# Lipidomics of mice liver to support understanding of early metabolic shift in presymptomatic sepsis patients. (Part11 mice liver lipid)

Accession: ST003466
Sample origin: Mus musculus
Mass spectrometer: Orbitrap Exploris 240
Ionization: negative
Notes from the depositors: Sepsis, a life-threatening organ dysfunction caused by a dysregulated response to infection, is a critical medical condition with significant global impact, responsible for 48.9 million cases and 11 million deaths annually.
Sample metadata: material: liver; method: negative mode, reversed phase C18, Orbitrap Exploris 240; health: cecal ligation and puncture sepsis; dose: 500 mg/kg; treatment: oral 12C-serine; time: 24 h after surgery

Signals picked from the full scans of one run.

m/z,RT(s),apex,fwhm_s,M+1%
920.558,565,9.6e4,14,-
987.546,565,9.6e4,12,53
998.510,565,7.7e4,12,-
1148.451,565,7.6e4,14,-
300.003,565,6.9e4,48,-
203.978,565,6.9e4,65,-
201.147,565,5.8e4,11,-
1022.494,565,5.1e4,9,-
966.550,566,1.7e5,14,51
950.508,566,1.2e5,12,75
957.532,566,1.2e5,16,-
991.509,566,1.1e5,11,-
744.556,566,8.8e4,10,51
1139.501,566,8.4e4,18,-
1122.450,566,7.6e4,14,66
914.493,566,7.3e4,12,-
1061.486,566,7.2e4,16,-
805.502,566,6.6e4,5,-
949.509,566,5.8e4,16,-
1049.516,566,5.4e4,12,-
825.472,566,1.3e5,8,46
932.520,566,8.9e4,12,-
852.506,566,5.6e4,14,-
1005.530,566,5.4e4,10,-
1065.495,567,1.5e5,13,56
993.498,567,1.4e5,15,-
875.571,567,1.1e5,11,-
1262.435,567,6.7e4,17,-
817.553,567,6.2e4,11,-
879.522,567,5.9e4,12,-
1082.471,567,5.8e4,17,-
1131.477,567,5.7e4,16,-
924.510,568,2.7e5,13,51
1132.479,568,2.2e5,16,67
956.523,568,2.0e5,14,-
930.521,568,1.7e5,14,-
1086.482,568,1.3e5,14,61
1034.538,568,1.2e5,13,-
1063.489,568,1.1e5,12,-
313.054,568,1.0e5,57,-
1076.461,568,9.6e4,13,-
1024.511,568,9.5e4,14,-
804.448,568,8.9e4,12,-
1014.491,568,5.3e4,16,-
1190.438,568,5.1e4,14,77
889.545,568,2.5e5,14,-
1071.512,568,2.1e5,15,38
919.558,568,1.7e5,12,-
1004.527,568,1.6e5,13,-
1008.474,568,1.2e5,15,49
1200.468,568,1.2e5,16,63
1019.504,568,1.0e5,16,92
212.946,568,7.5e4,27,-
1154.468,568,7.2e4,18,72
1054.463,568,7.1e4,15,54
460.104,568,6.0e4,44,-
1062.482,568,5.9e4,17,-
1125.459,568,5.9e4,16,-
1116.501,568,5.8e4,16,74
1055.533,568,5.7e4,12,-
804.497,569,1.7e5,8,-
1060.483,569,1.4e5,15,-
946.504,569,1.2e5,15,-
1048.514,569,8.2e4,14,-
300.013,569,7.9e4,24,-
1194.449,569,6.6e4,16,-
843.591,569,6.4e4,12,-
817.157,569,6.0e4,8,-
1092.500,569,5.5e4,18,-
1102.527,569,5.1e4,16,-
992.494,570,2.0e5,16,-
865.536,570,8.3e4,12,-
878.509,570,6.9e4,11,-
818.157,570,5.4e4,7,65
271.007,570,1.9e5,47,-
828.631,570,6.1e4,13,-
1088.485,570,5.4e4,18,-
254.957,571,1.7e5,85,-
1134.485,571,6.6e4,10,-
225.002,571,6.6e4,43,-
1216.437,571,5.6e4,16,-
204.974,572,2.5e5,75,-
818.566,572,6.5e4,12,-
255.822,572,9.0e4,7,-
576.863,572,5.7e4,8,-
207.837,573,1.6e5,11,-
209.834,573,5.6e4,13,-
755.541,573,5.2e4,10,-
827.628,574,1.1e5,11,-
913.584,574,1.1e5,7,74
565.281,574,1.1e5,55,-
608.331,574,9.7e4,51,-
318.023,574,7.2e4,39,-
750.543,574,5.3e4,14,-
508.876,575,9.6e4,9,-
754.539,575,8.5e4,15,-
223.840,575,7.0e4,7,-
257.955,576,9.3e4,24,-
274.960,576,9.0e4,11,-
257.819,576,8.2e4,7,-
638.834,576,5.0e4,8,-
789.548,576,7.0e4,9,-
724.528,576,5.9e4,24,-
661.369,577,2.5e5,8,38
391.031,577,6.0e4,9,-
834.526,577,5.1e4,7,-
608.507,578,1.0e5,9,56
585.519,578,9.3e4,7,-
1186.429,578,6.7e4,16,-
1126.473,578,6.3e4,19,-
1104.474,578,5.3e4,18,-
788.545,578,1.4e5,11,-
624.479,578,9.1e4,10,-
467.189,578,8.9e4,5,-
976.522,578,7.1e4,14,-
1069.519,578,6.7e4,17,-
537.508,578,5.6e4,9,-
681.427,579,2.2e5,7,-
673.396,579,1.5e5,7,31
1058.554,579,1.2e5,16,-
1057.475,579,1.1e5,15,78
1182.495,579,1.1e5,16,-
996.517,579,9.4e4,15,61
978.459,579,8.7e4,14,-
1124.460,579,7.4e4,16,-
362.934,579,6.7e4,92,-
968.571,580,2.1e5,12,62
696.486,580,1.2e5,9,50
1329.054,580,5.5e4,5,-
1074.527,580,5.5e4,6,-
595.487,580,2.5e5,9,44
927.516,580,2.5e5,13,-
986.554,580,2.1e5,13,-
875.510,580,1.7e5,12,48
536.504,580,1.5e5,8,-
621.521,580,1.2e5,6,-
1016.567,580,1.1e5,16,68
203.082,580,1.1e5,13,-
980.537,580,1.1e5,16,-
975.529,580,8.5e4,16,-
1007.546,580,8.3e4,17,-
912.467,580,7.1e4,11,-
1001.534,580,7.0e4,16,-
972.455,580,5.6e4,13,-
792.594,580,5.2e4,10,-
912.549,581,2.3e5,14,-
203.087,581,2.1e5,16,-
858.602,581,1.7e5,9,-
1050.455,581,1.6e5,14,-
672.401,581,1.5e5,9,-
1115.510,581,1.4e5,10,-
682.430,581,1.1e5,7,-
1121.528,581,1.0e5,18,-
911.484,581,9.7e4,14,-
1045.518,581,8.7e4,14,-
916.485,581,8.6e4,15,-
676.520,581,8.0e4,7,-
1183.498,581,7.7e4,9,-
855.511,581,6.6e4,6,-
932.467,581,6.5e4,10,64
281.950,581,5.4e4,10,-
227.495,581,5.2e4,9,-
938.553,582,2.2e5,13,77
925.587,582,1.3e5,11,-
1036.559,582,1.1e5,14,-
861.535,582,8.6e4,12,-
804.625,582,5.1e4,3,-
981.466,582,5.0e4,14,-
888.504,582,2.6e5,12,65
952.513,582,2.5e5,11,-
1042.511,582,1.3e5,18,64
914.550,582,1.1e5,14,74
1059.563,582,1.1e5,14,45
1006.538,582,1.1e5,16,-
201.071,582,9.7e4,18,-
1328.048,582,7.7e4,7,-
979.461,582,6.2e4,15,-
713.512,582,6.0e4,18,-
944.463,582,5.2e4,9,-
213.651,582,5.1e4,11,-
904.520,583,2.1e5,12,-
974.522,583,1.6e5,14,-
910.482,583,1.6e5,14,-
990.498,583,1.4e5,12,-
928.523,583,1.2e5,15,36
935.465,583,1.2e5,7,82
1118.442,583,1.1e5,14,-
988.568,583,1.1e5,12,-
938.473,583,7.2e4,14,-
1110.499,583,6.3e4,18,-
999.524,583,5.2e4,16,-
714.511,583,5.2e4,19,-
871.581,583,2.4e5,14,-
874.500,583,2.1e5,12,-
1056.471,583,1.7e5,15,-
853.535,583,9.5e4,10,-
855.701,583,7.1e4,14,-
1037.562,583,6.7e4,10,66
1116.512,583,6.2e4,15,-
940.470,583,6.0e4,9,-
